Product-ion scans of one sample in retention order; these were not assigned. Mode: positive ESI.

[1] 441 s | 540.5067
| m/z | rel. int. |
|---|---|
| 525.4260 | 10 |
| 524.4252 | 31 |
| 523.4205 | 100 |
| 479.3998 | 4 |
| 436.3734 | 2 |
| 435.3731 | 4 |
| 373.3287 | 1 |
| 337.1004 | 1 |
| 330.3055 | 2 |
| 329.3054 | 10 |
| 328.2047 | 6 |
| 327.2017 | 19 |
| 309.1862 | 3 |
| 285.2791 | 19 |
| 283.1764 | 2 |
| 265.1662 | 4 |
| 261.1144 | 2 |
| 241.2523 | 1 |
| 239.1470 | 2 |
| 221.1371 | 9 |
| 198.2307 | 2 |
| 197.2254 | 2 |
| 178.1137 | 2 |
| 177.1121 | 16 |
| 161.1177 | 1 |
| 134.0894 | 4 |
| 133.0856 | 19 |
| 127.1467 | 2 |

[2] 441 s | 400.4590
| m/z | rel. int. |
|---|---|
| 397.3677 | 2 |
| 384.4512 | 3 |
| 384.4136 | 4 |
| 383.4050 | 31 |
| 382.4044 | 100 |
| 380.3689 | 2 |
| 365.3882 | 3 |
| 364.3946 | 12 |
| 363.2792 | 3 |
| 355.2188 | 2 |
| 353.3925 | 4 |
| 352.3954 | 4 |
| 342.6773 | 3 |
| 339.3729 | 3 |
| 338.4176 | 3 |
| 338.3794 | 2 |
| 338.2068 | 2 |
| 317.1967 | 2 |
| 314.8463 | 2 |
| 295.1956 | 2 |
| 284.0976 | 3 |
| 167.1859 | 3 |
| 134.1048 | 3 |
| 129.0648 | 2 |
| 123.1199 | 2 |
| 109.1046 | 3 |
| 107.0666 | 2 |

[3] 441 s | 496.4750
| m/z | rel. int. |
|---|---|
| 494.3821 | 1 |
| 481.4013 | 5 |
| 480.3981 | 27 |
| 479.3940 | 100 |
| 436.3671 | 2 |
| 435.3655 | 3 |
| 391.3387 | 4 |
| 373.3261 | 2 |
| 347.3221 | 2 |
| 330.2947 | 2 |
| 329.3027 | 4 |
| 285.2786 | 15 |
| 284.1813 | 5 |
| 283.1734 | 27 |
| 265.1687 | 2 |
| 265.0713 | 1 |
| 241.2489 | 4 |
| 239.1495 | 3 |
| 221.1380 | 3 |
| 197.2256 | 2 |
| 195.1248 | 1 |
| 194.2192 | 2 |
| 178.1142 | 2 |
| 177.1121 | 15 |
| 175.1290 | 2 |
| 133.0851 | 14 |
| 119.0965 | 1 |
| 89.0621 | 2 |

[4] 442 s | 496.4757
| m/z | rel. int. |
|---|---|
| 494.5564 | 1 |
| 481.4017 | 9 |
| 480.3973 | 29 |
| 479.3945 | 100 |
| 479.2788 | 1 |
| 436.3635 | 1 |
| 435.3712 | 4 |
| 392.3447 | 2 |
| 391.3437 | 3 |
| 330.3074 | 3 |
| 329.3051 | 6 |
| 286.2813 | 2 |
| 285.2801 | 11 |
| 285.1811 | 2 |
| 284.1784 | 4 |
| 283.1759 | 22 |
| 265.1688 | 4 |
| 242.2561 | 2 |
| 241.2479 | 2 |
| 239.1458 | 6 |
| 221.1380 | 3 |
| 197.2250 | 3 |
| 178.1153 | 3 |
| 177.1109 | 9 |
| 141.1635 | 2 |
| 134.0881 | 2 |
| 133.0859 | 17 |
| 117.0907 | 2 |

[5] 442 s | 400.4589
| m/z | rel. int. |
|---|---|
| 397.8415 | 2 |
| 384.4086 | 7 |
| 383.4084 | 17 |
| 383.2203 | 2 |
| 382.9431 | 3 |
| 382.4042 | 100 |
| 365.3991 | 5 |
| 364.3893 | 8 |
| 357.2601 | 3 |
| 352.3973 | 2 |
| 351.1088 | 3 |
| 350.1929 | 3 |
| 346.7562 | 3 |
| 342.1548 | 3 |
| 338.3850 | 2 |
| 319.3283 | 3 |
| 309.3285 | 3 |
| 265.2590 | 3 |
| 214.0580 | 3 |
| 193.1566 | 3 |
| 153.1612 | 2 |
| 140.1555 | 3 |
| 125.1335 | 3 |
| 109.0986 | 3 |
| 105.0681 | 2 |
| 95.0848 | 3 |

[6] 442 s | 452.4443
| m/z | rel. int. |
|---|---|
| 437.3703 | 11 |
| 436.3691 | 41 |
| 435.3676 | 100 |
| 435.2978 | 3 |
| 414.3819 | 3 |
| 391.3368 | 8 |
| 347.3176 | 3 |
| 329.3058 | 8 |
| 286.2838 | 4 |
| 285.2809 | 7 |
| 278.7212 | 3 |
| 251.1302 | 3 |
| 247.1604 | 3 |
| 241.2494 | 5 |
| 239.1487 | 40 |
| 229.2375 | 3 |
| 221.1340 | 5 |
| 195.1270 | 4 |
| 184.0729 | 3 |
| 177.1102 | 9 |
| 155.1830 | 3 |
| 151.0955 | 4 |
| 141.1104 | 3 |
| 133.0864 | 24 |
| 117.0922 | 3 |
| 111.1157 | 3 |
| 100.9479 | 3 |
| 97.0995 | 3 |

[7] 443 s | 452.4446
| m/z | rel. int. |
|---|---|
| 437.3769 | 5 |
| 436.3689 | 16 |
| 435.3673 | 100 |
| 433.2047 | 2 |
| 413.3773 | 2 |
| 395.3607 | 3 |
| 391.3443 | 3 |
| 365.1360 | 2 |
| 347.3192 | 2 |
| 330.2997 | 2 |
| 329.3019 | 6 |
| 286.2811 | 3 |
| 285.2779 | 7 |
| 241.2545 | 1 |
| 240.1510 | 3 |
| 239.1491 | 30 |
| 221.1419 | 2 |
| 197.2258 | 2 |
| 195.1221 | 3 |
| 177.1121 | 7 |
| 155.1795 | 2 |
| 151.0944 | 4 |
| 141.1628 | 4 |
| 133.0861 | 17 |
| 127.1475 | 2 |
| 125.1304 | 2 |
| 113.1328 | 2 |
| 95.0842 | 1 |

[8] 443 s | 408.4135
| m/z | rel. int. |
|---|---|
| 406.8037 | 3 |
| 406.2585 | 3 |
| 393.3487 | 8 |
| 392.3472 | 31 |
| 392.1115 | 2 |
| 391.4683 | 3 |
| 391.3410 | 100 |
| 391.2874 | 3 |
| 366.2101 | 3 |
| 365.1329 | 3 |
| 347.8192 | 3 |
| 347.3155 | 2 |
| 285.2766 | 6 |
| 271.0932 | 3 |
| 241.2607 | 3 |
| 197.2201 | 3 |
| 197.1248 | 4 |
| 196.1246 | 7 |
| 195.1225 | 36 |
| 177.1124 | 6 |
| 151.0958 | 4 |
| 147.9940 | 3 |
| 134.0860 | 3 |
| 133.0861 | 12 |
| 117.0902 | 3 |
| 113.1367 | 3 |
| 112.1197 | 3 |
| 89.0571 | 3 |

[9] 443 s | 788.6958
| m/z | rel. int. |
|---|---|
| 773.5839 | 15 |
| 772.5933 | 39 |
| 771.5865 | 29 |
| 620.6163 | 14 |
| 545.2393 | 15 |
| 527.9598 | 16 |
| 463.3549 | 15 |
| 405.3170 | 16 |
| 367.2786 | 15 |
| 365.1358 | 18 |
| 309.2163 | 16 |
| 307.2442 | 25 |
| 291.2151 | 33 |
| 290.2325 | 25 |
| 289.2369 | 37 |
| 273.2153 | 15 |
| 271.1881 | 16 |
| 249.2068 | 22 |
| 233.1806 | 24 |
| 231.1939 | 88 |
| 175.1331 | 17 |
| 174.1569 | 29 |
| 173.1528 | 100 |
| 161.1310 | 13 |
| 117.0935 | 16 |
| 115.1092 | 24 |
| 101.0957 | 17 |
| 91.0551 | 13 |

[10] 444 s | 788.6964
| m/z | rel. int. |
|---|---|
| 773.5909 | 7 |
| 772.5922 | 28 |
| 771.5785 | 41 |
| 465.3426 | 12 |
| 407.2963 | 8 |
| 406.3177 | 9 |
| 405.3165 | 10 |
| 350.2645 | 8 |
| 349.2513 | 10 |
| 347.2784 | 21 |
| 307.2422 | 7 |
| 291.2227 | 11 |
| 290.2390 | 12 |
| 289.2383 | 26 |
| 249.2023 | 9 |
| 233.1747 | 15 |
| 232.1962 | 23 |
| 231.1951 | 94 |
| 215.1647 | 7 |
| 176.1327 | 7 |
| 175.1330 | 11 |
| 174.1554 | 11 |
| 173.1528 | 100 |
| 160.8737 | 7 |
| 159.1374 | 10 |
| 117.0916 | 16 |
| 116.1155 | 11 |
| 115.1112 | 53 |

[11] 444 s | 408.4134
| m/z | rel. int. |
|---|---|
| 405.7819 | 3 |
| 405.2654 | 3 |
| 393.3498 | 6 |
| 392.3422 | 25 |
| 391.3400 | 100 |
| 373.3250 | 3 |
| 370.4379 | 4 |
| 367.1833 | 5 |
| 366.1511 | 3 |
| 365.1260 | 4 |
| 340.2339 | 3 |
| 304.2892 | 3 |
| 285.2747 | 12 |
| 285.1740 | 4 |
| 248.7506 | 4 |
| 241.2508 | 3 |
| 198.2312 | 3 |
| 197.2285 | 7 |
| 196.1238 | 7 |
| 195.1214 | 38 |
| 179.1163 | 3 |
| 177.1101 | 7 |
| 149.1282 | 3 |
| 141.1633 | 3 |
| 134.0875 | 3 |
| 133.0853 | 20 |
| 115.1098 | 3 |
| 107.0686 | 3 |

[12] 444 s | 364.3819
| m/z | rel. int. |
|---|---|
| 349.3232 | 6 |
| 348.3214 | 19 |
| 347.3163 | 84 |
| 342.6843 | 9 |
| 317.1964 | 7 |
| 285.2781 | 12 |
| 261.1174 | 8 |
| 243.0978 | 14 |
| 241.2571 | 12 |
| 238.8575 | 7 |
| 232.0787 | 6 |
| 207.0334 | 9 |
| 198.2266 | 6 |
| 197.2285 | 10 |
| 164.0817 | 7 |
| 152.1011 | 12 |
| 151.0967 | 100 |
| 142.1324 | 7 |
| 134.0909 | 9 |
| 133.0869 | 49 |
| 131.0896 | 9 |
| 127.1485 | 7 |
| 125.1356 | 8 |
| 119.0899 | 9 |
| 113.1353 | 10 |
| 107.0690 | 7 |
| 97.1038 | 7 |

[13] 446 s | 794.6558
| m/z | rel. int. |
|---|---|
| 791.6223 | 100 |
| 790.6179 | 86 |
| 621.4261 | 44 |
| 601.4305 | 38 |
| 563.3681 | 35 |
| 543.3981 | 37 |
| 505.3380 | 49 |
| 365.1395 | 51 |
| 174.1542 | 40 |

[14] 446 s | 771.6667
| m/z | rel. int. |
|---|---|
| 637.4910 | 3 |
| 483.3705 | 4 |
| 463.3611 | 3 |
| 426.3105 | 4 |
| 349.2505 | 6 |
| 348.2889 | 3 |
| 347.2811 | 7 |
| 291.2107 | 4 |
| 290.2390 | 4 |
| 289.2372 | 16 |
| 267.1503 | 3 |
| 234.1790 | 3 |
| 233.1730 | 11 |
| 232.1972 | 9 |
| 231.1960 | 58 |
| 231.1530 | 4 |
| 217.1840 | 4 |
| 215.1631 | 4 |
| 175.1351 | 14 |
| 174.1574 | 9 |
| 173.1537 | 100 |
| 159.1345 | 4 |
| 143.0894 | 3 |
| 117.0901 | 8 |
| 115.1122 | 26 |
| 115.0745 | 3 |
| 101.0956 | 4 |
| 89.0610 | 3 |

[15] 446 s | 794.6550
| m/z | rel. int. |
|---|---|
| 792.5027 | 29 |
| 791.6145 | 100 |
| 790.6142 | 86 |
| 601.4231 | 31 |
| 563.3845 | 36 |
| 505.3323 | 40 |
| 447.2926 | 30 |
| 389.2521 | 31 |
| 365.1376 | 36 |
| 332.2177 | 42 |
| 290.2430 | 33 |
| 273.1681 | 34 |

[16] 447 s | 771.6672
| m/z | rel. int. |
|---|---|
| 588.2422 | 3 |
| 553.8203 | 3 |
| 425.3240 | 4 |
| 407.2929 | 3 |
| 367.2653 | 5 |
| 349.2522 | 4 |
| 348.2801 | 3 |
| 347.2744 | 9 |
| 309.2268 | 6 |
| 291.2167 | 6 |
| 289.2389 | 11 |
| 249.2034 | 4 |
| 243.1511 | 3 |
| 233.1751 | 5 |
| 232.1987 | 12 |
| 231.1949 | 56 |
| 189.1470 | 5 |
| 177.1458 | 3 |
| 175.1332 | 11 |
| 174.1568 | 16 |
| 173.1533 | 100 |
| 159.1380 | 6 |
| 131.0716 | 3 |
| 118.0931 | 5 |
| 117.1174 | 4 |
| 117.0913 | 9 |
| 115.1115 | 36 |
| 101.0965 | 4 |

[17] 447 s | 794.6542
| m/z | rel. int. |
|---|---|
| 793.0647 | 20 |
| 792.6139 | 39 |
| 792.4877 | 26 |
| 792.0007 | 19 |
| 791.6157 | 75 |
| 790.6113 | 100 |
| 679.4481 | 20 |
| 604.4240 | 19 |
| 563.3902 | 27 |
| 481.2788 | 39 |
| 447.2989 | 22 |
| 338.0960 | 26 |
| 337.1109 | 25 |
| 208.1280 | 19 |
| 174.1586 | 19 |
| 168.1153 | 24 |
| 160.1233 | 20 |
| 115.0758 | 21 |

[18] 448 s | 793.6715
| m/z | rel. int. |
|---|---|
| 791.6235 | 42 |
| 790.8687 | 16 |
| 790.6132 | 100 |
| 789.6136 | 70 |
| 679.4617 | 14 |
| 567.6610 | 16 |
| 535.5661 | 24 |
| 481.2758 | 70 |
| 447.3162 | 14 |
| 443.2927 | 14 |
| 406.3349 | 21 |
| 389.2445 | 14 |
| 366.1457 | 14 |
| 365.1420 | 22 |
| 348.2831 | 20 |
| 337.1013 | 21 |
| 321.1962 | 14 |
| 299.1781 | 16 |
| 282.1905 | 14 |
| 249.2150 | 16 |
| 247.1885 | 16 |
| 231.1914 | 18 |
| 191.1667 | 14 |
| 175.1328 | 29 |
| 174.1577 | 25 |
| 173.1537 | 39 |
| 117.0955 | 16 |
| 115.0757 | 13 |

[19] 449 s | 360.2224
| m/z | rel. int. |
|---|---|
| 317.0903 | 3 |
| 221.1198 | 3 |
| 165.0831 | 3 |
| 164.0803 | 15 |
| 163.0755 | 100 |
| 162.9812 | 2 |
| 119.0856 | 3 |
| 106.0383 | 2 |
| 105.0864 | 3 |
| 105.0330 | 37 |
| 88.1028 | 3 |

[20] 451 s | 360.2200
| m/z | rel. int. |
|---|---|
| 340.3517 | 3 |
| 323.0663 | 3 |
| 233.0704 | 3 |
| 221.1081 | 3 |
| 221.0431 | 3 |
| 205.0702 | 3 |
| 164.0807 | 11 |
| 163.0757 | 100 |
| 149.0604 | 3 |
| 106.0387 | 4 |
| 105.0326 | 36 |

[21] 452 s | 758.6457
| m/z | rel. int. |
|---|---|
| 756.0475 | 10 |
| 742.5426 | 19 |
| 741.5359 | 19 |
| 729.5138 | 8 |
| 725.5049 | 8 |
| 697.5237 | 9 |
| 587.0900 | 8 |
| 560.4982 | 9 |
| 525.0499 | 9 |
| 483.3729 | 8 |
| 459.3510 | 9 |
| 366.1497 | 8 |
| 365.1319 | 11 |
| 353.2132 | 8 |
| 337.1034 | 11 |
| 309.1887 | 9 |
| 295.6945 | 9 |
| 291.1955 | 8 |
| 284.2672 | 12 |
| 283.2633 | 100 |
| 231.0291 | 9 |
| 222.1322 | 9 |
| 195.1374 | 9 |
| 177.1026 | 10 |
| 149.0603 | 11 |
| 135.1152 | 10 |
| 133.0893 | 10 |
| 105.0743 | 11 |

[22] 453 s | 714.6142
| m/z | rel. int. |
|---|---|
| 712.3409 | 9 |
| 712.0013 | 8 |
| 697.5073 | 28 |
| 695.1313 | 5 |
| 607.3894 | 5 |
| 428.2033 | 6 |
| 373.0488 | 6 |
| 365.3094 | 5 |
| 365.1291 | 8 |
| 337.1011 | 8 |
| 307.2445 | 5 |
| 298.7417 | 7 |
| 298.1887 | 5 |
| 289.2390 | 5 |
| 285.2711 | 6 |
| 284.2674 | 12 |
| 283.2640 | 100 |
| 269.7236 | 6 |
| 251.1996 | 7 |
| 250.1923 | 5 |
| 241.1925 | 6 |
| 231.1951 | 9 |
| 227.1262 | 8 |
| 195.1457 | 5 |
| 175.1352 | 5 |
| 173.1508 | 6 |
| 105.0294 | 9 |
| 93.0716 | 5 |

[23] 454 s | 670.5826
| m/z | rel. int. |
|---|---|
| 669.0569 | 5 |
| 668.5230 | 7 |
| 668.4722 | 6 |
| 654.4886 | 18 |
| 653.4824 | 30 |
| 651.5683 | 5 |
| 648.6434 | 4 |
| 635.4195 | 5 |
| 425.3692 | 4 |
| 371.2117 | 4 |
| 353.2207 | 6 |
| 353.0862 | 4 |
| 327.2939 | 5 |
| 294.9736 | 4 |
| 292.2074 | 4 |
| 285.2708 | 10 |
| 284.2632 | 25 |
| 283.2625 | 100 |
| 281.1563 | 5 |
| 243.1510 | 6 |
| 231.1077 | 6 |
| 196.0160 | 5 |
| 163.0854 | 5 |
| 133.0854 | 4 |
| 129.0694 | 4 |
| 115.1121 | 4 |
| 105.0335 | 8 |
| 103.9868 | 4 |

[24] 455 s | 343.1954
| m/z | rel. int. |
|---|---|
| 341.2645 | 7 |
| 259.2448 | 5 |
| 224.0416 | 6 |
| 221.1081 | 6 |
| 165.0820 | 6 |
| 164.0770 | 18 |
| 163.0751 | 100 |
| 153.1293 | 6 |
| 143.0347 | 6 |
| 106.0341 | 5 |
| 105.0335 | 32 |
| 91.0552 | 7 |

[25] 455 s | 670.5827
| m/z | rel. int. |
|---|---|
| 655.5027 | 10 |
| 654.4917 | 16 |
| 653.4814 | 28 |
| 610.4658 | 6 |
| 575.7764 | 5 |
| 419.2246 | 5 |
| 353.0714 | 5 |
| 319.1936 | 5 |
| 284.2672 | 18 |
| 283.2632 | 100 |
| 283.1803 | 5 |
| 275.9370 | 4 |
| 265.1750 | 4 |
| 229.1624 | 5 |
| 221.1365 | 10 |
| 208.0936 | 5 |
| 205.1557 | 4 |
| 177.1087 | 8 |
| 175.1318 | 4 |
| 165.0463 | 5 |
| 151.0355 | 6 |
| 141.1648 | 5 |
| 141.1057 | 4 |
| 135.0090 | 4 |
| 133.0881 | 5 |
| 105.0327 | 5 |
| 97.1059 | 5 |
| 95.0859 | 5 |

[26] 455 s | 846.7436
| m/z | rel. int. |
|---|---|
| 845.1166 | 52 |
| 844.6514 | 38 |
| 844.5892 | 48 |
| 844.1046 | 45 |
| 843.6477 | 60 |
| 843.5850 | 83 |
| 831.6342 | 45 |
| 830.5989 | 45 |
| 829.6393 | 40 |
| 808.0021 | 40 |
| 651.1424 | 45 |
| 614.3133 | 71 |
| 581.4244 | 45 |
| 532.8738 | 55 |
| 445.7118 | 50 |
| 432.8610 | 45 |
| 365.1183 | 43 |
| 357.9559 | 55 |
| 337.9572 | 52 |
| 289.2376 | 48 |
| 289.0622 | 52 |
| 247.1919 | 48 |
| 231.2006 | 100 |
| 182.1602 | 50 |
| 173.1552 | 62 |
| 115.1071 | 55 |
| 108.0833 | 64 |

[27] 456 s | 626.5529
| m/z | rel. int. |
|---|---|
| 611.4771 | 5 |
| 610.4555 | 15 |
| 609.4556 | 23 |
| 593.3986 | 5 |
| 574.4557 | 5 |
| 545.4045 | 13 |
| 501.3828 | 5 |
| 341.4089 | 5 |
| 322.3377 | 6 |
| 285.0167 | 5 |
| 284.2676 | 13 |
| 283.3376 | 5 |
| 283.2620 | 100 |
| 268.0024 | 5 |
| 262.9522 | 5 |
| 250.1609 | 5 |
| 247.2044 | 5 |
| 221.1451 | 6 |
| 199.1265 | 4 |
| 195.0986 | 5 |
| 178.1122 | 4 |
| 161.0004 | 6 |
| 147.0838 | 5 |
| 145.1013 | 5 |
| 139.1148 | 4 |
| 137.0519 | 4 |
| 133.0915 | 5 |
| 123.1157 | 5 |

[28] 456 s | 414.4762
| m/z | rel. int. |
|---|---|
| 412.4539 | 4 |
| 406.9688 | 4 |
| 398.4254 | 5 |
| 397.4240 | 25 |
| 396.4767 | 4 |
| 396.4194 | 100 |
| 396.0652 | 4 |
| 394.3989 | 7 |
| 379.3995 | 3 |
| 378.4084 | 6 |
| 371.2387 | 3 |
| 367.7647 | 3 |
| 367.4156 | 3 |
| 366.4105 | 4 |
| 362.2834 | 3 |
| 361.3766 | 3 |
| 352.3961 | 5 |
| 318.2140 | 3 |
| 294.1991 | 4 |
| 253.1414 | 4 |
| 178.9996 | 3 |
| 174.9029 | 4 |
| 161.1388 | 3 |
| 151.1504 | 4 |
| 125.0602 | 4 |
| 117.0657 | 3 |
| 98.0939 | 4 |
| 95.0868 | 3 |

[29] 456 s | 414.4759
| m/z | rel. int. |
|---|---|
| 399.3282 | 1 |
| 398.4264 | 5 |
| 397.4235 | 22 |
| 396.4205 | 100 |
| 395.4077 | 2 |
| 394.3992 | 2 |
| 379.4104 | 2 |
| 378.4114 | 14 |
| 367.4157 | 1 |
| 366.4078 | 3 |
| 361.3577 | 1 |
| 352.3957 | 5 |
| 341.2929 | 2 |
| 327.3545 | 1 |
| 261.2527 | 1 |
| 252.1239 | 1 |
| 193.1927 | 1 |
| 181.1954 | 1 |
| 175.1336 | 2 |
| 174.1517 | 1 |
| 139.1429 | 1 |
| 137.1366 | 1 |
| 123.1150 | 2 |
| 118.0077 | 1 |
| 117.0920 | 1 |
| 109.1006 | 2 |
| 105.0682 | 1 |
| 97.0981 | 2 |

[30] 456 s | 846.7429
| m/z | rel. int. |
|---|---|
| 844.5905 | 33 |
| 843.5767 | 30 |
| 835.3410 | 21 |
| 830.8936 | 17 |
| 830.6396 | 22 |
| 829.6281 | 68 |
| 807.9921 | 24 |
| 757.1636 | 18 |
| 724.7641 | 18 |
| 531.4887 | 17 |
| 425.3079 | 17 |
| 378.2627 | 17 |
| 349.2558 | 17 |
| 331.2076 | 18 |
| 289.2245 | 16 |
| 286.0044 | 16 |
| 275.2339 | 17 |
| 260.1709 | 16 |
| 249.1808 | 17 |
| 233.1773 | 36 |
| 232.9279 | 17 |
| 232.2010 | 30 |
| 231.1951 | 100 |
| 220.9486 | 19 |
| 173.1546 | 78 |
| 117.0937 | 18 |
| 115.1121 | 24 |
| 115.0767 | 30 |

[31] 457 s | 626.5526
| m/z | rel. int. |
|---|---|
| 611.4660 | 10 |
| 610.4588 | 11 |
| 609.4579 | 26 |
| 608.2818 | 6 |
| 575.8575 | 7 |
| 543.2735 | 7 |
| 522.4111 | 5 |
| 484.3372 | 6 |
| 461.8346 | 6 |
| 459.1766 | 7 |
| 440.3887 | 6 |
| 415.4311 | 7 |
| 415.3582 | 5 |
| 415.3217 | 9 |
| 353.2171 | 6 |
| 350.0295 | 5 |
| 311.2935 | 6 |
| 298.0412 | 6 |
| 284.2657 | 40 |
| 283.2625 | 100 |
| 205.1130 | 5 |
| 161.1287 | 6 |
| 161.1009 | 6 |
| 145.0989 | 5 |
| 133.0846 | 21 |
| 118.0984 | 5 |
| 109.0964 | 5 |
| 97.1000 | 6 |

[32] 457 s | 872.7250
| m/z | rel. int. |
|---|---|
| 856.5953 | 9 |
| 855.5999 | 22 |
| 830.4638 | 8 |
| 819.5565 | 8 |
| 713.4241 | 7 |
| 595.3397 | 7 |
| 551.3107 | 8 |
| 527.2437 | 7 |
| 484.1403 | 8 |
| 421.2951 | 8 |
| 414.4351 | 9 |
| 407.0209 | 10 |
| 398.4308 | 7 |
| 367.0863 | 9 |
| 365.1614 | 8 |
| 355.2602 | 10 |
| 311.2912 | 15 |
| 310.2807 | 37 |
| 309.2801 | 100 |
| 271.9520 | 8 |
| 265.1685 | 9 |
| 250.1106 | 7 |
| 221.1333 | 6 |
| 177.1044 | 10 |
| 127.1096 | 8 |
| 121.1054 | 8 |
| 117.0959 | 7 |
| 105.0715 | 10 |

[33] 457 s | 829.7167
| m/z | rel. int. |
|---|---|
| 812.5859 | 8 |
| 812.0380 | 8 |
| 811.5884 | 11 |
| 575.3519 | 9 |
| 551.3013 | 8 |
| 414.4435 | 7 |
| 405.3220 | 10 |
| 349.2711 | 7 |
| 347.2773 | 9 |
| 310.2794 | 14 |
| 309.2799 | 37 |
| 299.2368 | 9 |
| 289.2368 | 18 |
| 275.2306 | 8 |
| 241.2204 | 7 |
| 232.2092 | 11 |
| 231.1967 | 56 |
| 214.1542 | 15 |
| 194.1002 | 7 |
| 189.1463 | 9 |
| 184.0730 | 14 |
| 175.1338 | 21 |
| 174.1570 | 8 |
| 173.1531 | 100 |
| 115.1110 | 19 |
| 115.0759 | 8 |
| 101.0958 | 7 |
| 95.0829 | 8 |

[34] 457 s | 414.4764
| m/z | rel. int. |
|---|---|
| 398.4258 | 4 |
| 397.4229 | 26 |
| 396.4206 | 100 |
| 394.3955 | 1 |
| 379.4128 | 3 |
| 378.4064 | 8 |
| 367.4100 | 1 |
| 366.4088 | 4 |
| 352.3914 | 3 |
| 125.1356 | 1 |
| 123.1128 | 1 |
| 117.0915 | 1 |
| 111.1194 | 1 |
| 109.1017 | 2 |

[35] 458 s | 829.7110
| m/z | rel. int. |
|---|---|
| 812.6101 | 8 |
| 812.5645 | 9 |
| 811.5759 | 9 |
| 592.4255 | 10 |
| 486.9220 | 7 |
| 441.2652 | 8 |
| 407.2994 | 9 |
| 371.2347 | 8 |
| 347.2813 | 9 |
| 311.2951 | 7 |
| 310.2824 | 26 |
| 309.2773 | 100 |
| 298.7486 | 8 |
| 291.2274 | 12 |
| 289.2346 | 26 |
| 233.1843 | 14 |
| 232.1974 | 8 |
| 231.1950 | 47 |
| 214.1556 | 7 |
| 190.1593 | 7 |
| 175.1590 | 13 |
| 174.1588 | 9 |
| 173.1541 | 69 |
| 159.0959 | 6 |
| 117.0910 | 37 |
| 116.1168 | 14 |
| 115.1110 | 31 |
| 101.0958 | 10 |

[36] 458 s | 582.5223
| m/z | rel. int. |
|---|---|
| 579.1829 | 4 |
| 566.4349 | 22 |
| 565.4285 | 24 |
| 564.5111 | 5 |
| 563.5054 | 5 |
| 481.8768 | 5 |
| 420.2754 | 4 |
| 393.3159 | 5 |
| 365.1378 | 5 |
| 345.1736 | 5 |
| 307.1471 | 4 |
| 295.1956 | 5 |
| 284.2680 | 27 |
| 283.2645 | 100 |
| 281.2497 | 5 |
| 280.9064 | 5 |
| 271.2310 | 4 |
| 265.1620 | 5 |
| 255.2334 | 4 |
| 254.1324 | 5 |
| 249.1494 | 4 |
| 245.0646 | 5 |
| 164.0771 | 4 |
| 147.1200 | 5 |
| 135.1014 | 5 |
| 125.0980 | 4 |
| 121.0638 | 5 |
| 95.0441 | 4 |

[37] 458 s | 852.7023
| m/z | rel. int. |
|---|---|
| 851.1854 | 16 |
| 850.6671 | 24 |
| 849.6547 | 52 |
| 849.5644 | 16 |
| 849.1135 | 18 |
| 848.6611 | 100 |
| 832.5875 | 14 |
| 776.5596 | 21 |
| 758.3729 | 16 |
| 680.4591 | 15 |
| 621.4247 | 19 |
| 619.3993 | 18 |
| 518.4062 | 16 |
| 447.2934 | 30 |
| 414.4348 | 21 |
| 389.2435 | 14 |
| 387.2476 | 18 |
| 337.1048 | 35 |
| 335.2178 | 14 |
| 333.1969 | 17 |
| 295.2014 | 25 |
| 272.1683 | 14 |
| 269.1624 | 16 |
| 233.1676 | 14 |
| 217.1702 | 18 |
| 174.1570 | 26 |
| 116.1104 | 14 |
| 107.0810 | 14 |

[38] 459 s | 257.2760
| m/z | rel. int. |
|---|---|
| 237.2247 | 35 |
| 219.2081 | 27 |
| 201.1841 | 49 |
| 196.1757 | 22 |
| 191.1714 | 24 |
| 173.1520 | 42 |
| 163.1493 | 27 |
| 163.0741 | 56 |
| 159.1388 | 42 |
| 153.1284 | 26 |
| 149.1361 | 28 |
| 145.1209 | 50 |
| 140.1140 | 25 |
| 139.1093 | 22 |
| 135.1207 | 29 |
| 131.1057 | 34 |
| 125.1335 | 24 |
| 125.0956 | 26 |
| 123.1144 | 26 |
| 121.1018 | 32 |
| 117.0915 | 43 |
| 111.0801 | 25 |
| 109.1001 | 31 |
| 107.0824 | 27 |
| 105.0341 | 25 |
| 103.0758 | 100 |
| 95.0861 | 25 |
| 93.0677 | 22 |

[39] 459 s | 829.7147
| m/z | rel. int. |
|---|---|
| 827.6125 | 4 |
| 811.6086 | 4 |
| 599.4547 | 4 |
| 571.4857 | 5 |
| 465.3340 | 4 |
| 349.2556 | 9 |
| 348.2871 | 6 |
| 347.2778 | 15 |
| 310.2773 | 6 |
| 309.2793 | 14 |
| 309.2275 | 4 |
| 292.2210 | 4 |
| 291.2188 | 7 |
| 290.2430 | 8 |
| 289.2372 | 23 |
| 249.2055 | 5 |
| 243.1717 | 4 |
| 233.1755 | 10 |
| 232.1996 | 9 |
| 231.1950 | 54 |
| 214.1628 | 3 |
| 176.1329 | 5 |
| 175.1319 | 5 |
| 174.1565 | 15 |
| 173.1536 | 100 |
| 117.0901 | 13 |
| 116.1170 | 4 |
| 115.1107 | 38 |

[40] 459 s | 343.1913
| m/z | rel. int. |
|---|---|
| 341.3904 | 2 |
| 341.2665 | 2 |
| 340.4212 | 3 |
| 328.2542 | 3 |
| 313.2042 | 2 |
| 311.1846 | 2 |
| 307.2689 | 3 |
| 306.2451 | 2 |
| 301.2112 | 2 |
| 295.2065 | 2 |
| 225.2186 | 2 |
| 164.0783 | 16 |
| 163.1488 | 2 |
| 163.0757 | 100 |
| 109.0693 | 3 |
| 105.0335 | 41 |

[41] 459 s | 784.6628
| m/z | rel. int. |
|---|---|
| 768.5627 | 9 |
| 767.5549 | 18 |
| 659.9740 | 7 |
| 605.4457 | 8 |
| 530.4210 | 13 |
| 469.2901 | 7 |
| 463.2668 | 8 |
| 446.2952 | 7 |
| 414.4346 | 9 |
| 404.3377 | 8 |
| 390.2581 | 7 |
| 351.2206 | 8 |
| 318.2138 | 7 |
| 310.2856 | 27 |
| 309.3391 | 7 |
| 309.2777 | 100 |
| 295.1512 | 8 |
| 260.1611 | 7 |
| 239.1405 | 8 |
| 237.0727 | 7 |
| 162.9026 | 8 |
| 141.1222 | 7 |
| 133.0926 | 13 |
| 111.1178 | 7 |
| 109.0993 | 9 |
| 107.0872 | 7 |
| 105.0640 | 7 |
| 101.0618 | 7 |

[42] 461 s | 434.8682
| m/z | rel. int. |
|---|---|
| 433.3512 | 36 |
| 433.3275 | 23 |
| 433.2307 | 21 |
| 427.3120 | 26 |
| 426.8064 | 50 |
| 426.3085 | 100 |
| 424.8198 | 21 |
| 424.3391 | 21 |
| 423.8228 | 23 |
| 415.8158 | 35 |
| 371.2330 | 28 |
| 347.1760 | 23 |
| 340.7367 | 21 |
| 302.2094 | 21 |
| 301.2215 | 20 |
| 298.7347 | 20 |
| 283.2641 | 68 |
| 272.6965 | 20 |
| 272.1941 | 23 |
| 232.1262 | 28 |
| 231.1257 | 22 |
| 214.1511 | 39 |
| 203.1101 | 24 |
| 199.0197 | 24 |
| 185.1326 | 52 |
| 173.1548 | 32 |
| 117.0850 | 21 |
| 115.1117 | 54 |

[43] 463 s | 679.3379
| m/z | rel. int. |
|---|---|
| 677.4311 | 3 |
| 663.4720 | 2 |
| 637.8321 | 2 |
| 467.3795 | 2 |
| 461.3344 | 2 |
| 444.7842 | 2 |
| 436.4354 | 2 |
| 405.2576 | 3 |
| 370.9128 | 2 |
| 367.1532 | 4 |
| 366.1390 | 17 |
| 365.1350 | 100 |
| 365.0851 | 2 |
| 359.1000 | 2 |
| 339.2373 | 3 |
| 339.1113 | 2 |
| 338.1088 | 12 |
| 337.1059 | 38 |
| 281.2362 | 3 |
| 261.1047 | 2 |
| 243.2067 | 2 |
| 137.1006 | 2 |
| 131.0760 | 3 |
| 121.0638 | 2 |
| 99.0432 | 3 |

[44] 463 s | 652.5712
| m/z | rel. int. |
|---|---|
| 642.9434 | 2 |
| 637.4624 | 2 |
| 636.4727 | 5 |
| 635.4556 | 3 |
| 539.8626 | 2 |
| 429.2608 | 2 |
| 397.2326 | 2 |
| 365.1327 | 2 |
| 339.1172 | 5 |
| 338.1091 | 27 |
| 337.1047 | 100 |
| 336.2519 | 2 |
| 321.1996 | 2 |
| 310.2846 | 5 |
| 309.2787 | 13 |
| 297.1832 | 2 |
| 287.1247 | 2 |
| 279.2224 | 2 |
| 264.8542 | 3 |
| 248.2429 | 3 |
| 227.1350 | 3 |
| 213.1658 | 2 |
| 188.1029 | 2 |
| 177.1169 | 2 |
| 141.1244 | 2 |
| 139.1122 | 2 |
| 125.0533 | 2 |
| 99.0392 | 3 |

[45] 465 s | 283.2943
| m/z | rel. int. |
|---|---|
| 265.2547 | 65 |
| 248.2453 | 18 |
| 247.2411 | 100 |
| 227.2012 | 12 |
| 209.1919 | 12 |
| 205.1959 | 29 |
| 195.1760 | 14 |
| 191.1792 | 22 |
| 185.1564 | 13 |
| 181.1574 | 19 |
| 167.1446 | 34 |
| 163.1494 | 33 |
| 163.0727 | 17 |
| 153.1280 | 31 |
| 149.1316 | 38 |
| 143.1062 | 16 |
| 139.1118 | 36 |
| 135.1164 | 33 |
| 129.0901 | 23 |
| 125.0943 | 11 |
| 123.1168 | 38 |
| 121.1004 | 36 |
| 111.1178 | 18 |
| 111.0799 | 19 |
| 109.1006 | 17 |
| 107.0829 | 20 |
| 97.0988 | 16 |
| 97.0667 | 10 |

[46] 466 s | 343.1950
| m/z | rel. int. |
|---|---|
| 341.2617 | 5 |
| 339.2197 | 8 |
| 322.2163 | 6 |
| 321.2122 | 14 |
| 301.1451 | 6 |
| 287.1486 | 5 |
| 258.0264 | 4 |
| 240.2245 | 5 |
| 205.1556 | 5 |
| 193.1650 | 6 |
| 193.1208 | 5 |
| 164.0789 | 16 |
| 163.0749 | 100 |
| 135.1106 | 8 |
| 117.9731 | 5 |
| 106.0548 | 6 |
| 106.0374 | 10 |
| 105.0330 | 50 |

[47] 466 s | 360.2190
| m/z | rel. int. |
|---|---|
| 343.3254 | 2 |
| 339.2202 | 2 |
| 339.1679 | 2 |
| 321.1989 | 3 |
| 294.8712 | 2 |
| 177.1688 | 3 |
| 171.0330 | 2 |
| 165.0846 | 2 |
| 164.0786 | 15 |
| 163.1590 | 2 |
| 163.0758 | 100 |
| 106.0344 | 2 |
| 105.0325 | 25 |
| 91.0534 | 3 |

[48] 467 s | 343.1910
| m/z | rel. int. |
|---|---|
| 341.3904 | 6 |
| 341.1877 | 5 |
| 339.2212 | 5 |
| 321.2198 | 6 |
| 313.6938 | 5 |
| 273.1334 | 6 |
| 271.1000 | 5 |
| 260.1772 | 5 |
| 243.0673 | 5 |
| 224.1279 | 6 |
| 212.1599 | 6 |
| 201.0218 | 8 |
| 200.0504 | 5 |
| 187.1472 | 5 |
| 166.0849 | 7 |
| 165.0794 | 5 |
| 164.0773 | 19 |
| 163.0761 | 100 |
| 161.0125 | 6 |
| 106.0369 | 6 |
| 105.0329 | 46 |

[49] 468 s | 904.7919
| m/z | rel. int. |
|---|---|
| 901.7155 | 85 |
| 897.5576 | 49 |
| 887.6434 | 49 |
| 860.3893 | 63 |
| 816.0135 | 51 |
| 793.9637 | 59 |
| 756.7853 | 49 |
| 747.5594 | 66 |
| 712.6696 | 61 |
| 707.7684 | 59 |
| 695.9437 | 54 |
| 643.4631 | 49 |
| 521.3524 | 49 |
| 494.5543 | 49 |
| 365.2864 | 54 |
| 365.1348 | 54 |
| 348.2893 | 59 |
| 347.1042 | 54 |
| 293.2141 | 49 |
| 258.1925 | 51 |
| 235.9871 | 51 |
| 233.0520 | 56 |
| 231.1999 | 95 |
| 231.1499 | 51 |
| 191.1777 | 68 |
| 183.1165 | 63 |
| 176.1407 | 61 |
| 173.1516 | 100 |

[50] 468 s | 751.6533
| m/z | rel. int. |
|---|---|
| 748.0976 | 32 |
| 747.4887 | 40 |
| 745.5440 | 32 |
| 743.6289 | 43 |
| 743.0577 | 45 |
| 737.5045 | 32 |
| 735.5197 | 38 |
| 729.9216 | 40 |
| 728.6169 | 34 |
| 615.3036 | 32 |
| 605.2595 | 31 |
| 459.2485 | 37 |
| 429.2771 | 31 |
| 365.1330 | 46 |
| 338.1030 | 31 |
| 337.1097 | 40 |
| 330.2382 | 45 |
| 307.1503 | 35 |
| 289.2444 | 37 |
| 216.1604 | 34 |
| 183.0681 | 34 |
| 175.1304 | 32 |
| 173.1507 | 88 |
| 168.0919 | 35 |
| 157.1266 | 43 |
| 117.0868 | 35 |
| 115.1120 | 100 |
| 101.1137 | 32 |

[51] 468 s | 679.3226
| m/z | rel. int. |
|---|---|
| 677.4521 | 3 |
| 677.3526 | 3 |
| 642.5204 | 3 |
| 588.4490 | 3 |
| 546.4333 | 3 |
| 508.4050 | 4 |
| 466.9498 | 4 |
| 407.2532 | 3 |
| 367.1454 | 7 |
| 366.1382 | 36 |
| 365.1354 | 100 |
| 339.0931 | 5 |
| 338.1579 | 4 |
| 338.1082 | 8 |
| 337.9970 | 3 |
| 337.1039 | 53 |
| 335.1229 | 3 |
| 334.1445 | 3 |
| 275.0094 | 3 |
| 262.1208 | 4 |
| 261.1111 | 3 |
| 243.1001 | 3 |
| 222.1409 | 3 |
| 211.1128 | 3 |
| 184.0728 | 3 |
| 183.0681 | 3 |
| 150.9547 | 4 |
| 124.0770 | 3 |

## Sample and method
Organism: Homo sapiens
Mass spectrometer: maXis
Study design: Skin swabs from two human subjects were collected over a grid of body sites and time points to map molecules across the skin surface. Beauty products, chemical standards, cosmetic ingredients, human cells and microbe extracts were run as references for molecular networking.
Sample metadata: material: skin swab
Data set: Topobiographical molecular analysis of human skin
